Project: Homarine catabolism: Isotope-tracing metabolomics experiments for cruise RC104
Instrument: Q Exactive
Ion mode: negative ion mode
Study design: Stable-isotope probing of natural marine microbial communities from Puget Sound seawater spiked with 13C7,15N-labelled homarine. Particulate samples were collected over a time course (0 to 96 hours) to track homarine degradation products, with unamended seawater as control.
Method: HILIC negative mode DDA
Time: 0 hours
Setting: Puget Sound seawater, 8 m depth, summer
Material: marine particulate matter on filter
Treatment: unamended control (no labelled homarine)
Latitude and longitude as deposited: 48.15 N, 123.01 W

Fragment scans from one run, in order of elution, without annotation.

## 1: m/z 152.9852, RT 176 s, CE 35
picco 65.997: 19; picco 79.956: 590; picco 80.964: 519; picco 81.033: 27; picco 82.029: 32; picco 83.013: 45; picco 96.959: 275; picco 106.044: 18; picco 109.028: 31; picco 111.055: 22; picco 152.985: 999

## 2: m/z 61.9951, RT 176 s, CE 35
picco 60.992: 8; picco 61.987: 999; picco 61.995: 402

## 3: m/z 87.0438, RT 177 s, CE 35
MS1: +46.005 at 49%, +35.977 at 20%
picco 56.530: 36; picco 63.714: 37; picco 66.396: 34; picco 69.252: 45; picco 69.310: 38; picco 75.546: 38; picco 79.979: 37; picco 87.044: 999

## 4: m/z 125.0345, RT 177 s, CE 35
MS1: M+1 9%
picco 58.029: 41; picco 65.997: 78; picco 79.956: 42; picco 96.959: 999; picco 125.034: 579

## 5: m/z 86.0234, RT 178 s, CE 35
picco 51.837: 77; picco 52.585: 67; picco 62.288: 72; picco 62.781: 72; picco 63.777: 81; picco 69.467: 93; picco 75.796: 85; picco 86.024: 999

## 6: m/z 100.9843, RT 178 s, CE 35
picco 56.915: 300; picco 56.995: 999; picco 58.029: 343; picco 58.034: 256; picco 60.992: 618; picco 70.046: 308; picco 74.993: 405; picco 84.950: 338

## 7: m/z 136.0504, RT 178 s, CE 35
picco 55.927: 251; picco 63.961: 267; picco 65.013: 473; picco 67.029: 316; picco 82.909: 244; picco 94.040: 684; picco 96.032: 499; picco 106.040: 292; picco 118.040: 543; picco 136.051: 999

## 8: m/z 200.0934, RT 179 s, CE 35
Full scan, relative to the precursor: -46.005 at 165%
picco 65.013: 362; picco 106.040: 447; picco 125.095: 337; picco 129.014: 294; picco 131.035: 347; picco 141.094: 356; picco 147.022: 290; picco 158.071: 548; picco 173.046: 456; picco 173.083: 681; picco 196.856: 315; picco 200.093: 999

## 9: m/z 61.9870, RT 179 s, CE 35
picco 60.992: 7; picco 61.987: 999; picco 61.995: 401

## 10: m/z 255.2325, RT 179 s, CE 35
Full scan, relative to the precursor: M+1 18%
picco 255.233: 999

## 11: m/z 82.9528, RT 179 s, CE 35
picco 66.958: 58; picco 82.953: 999

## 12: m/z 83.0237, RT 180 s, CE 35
picco 66.958: 381; picco 83.024: 999
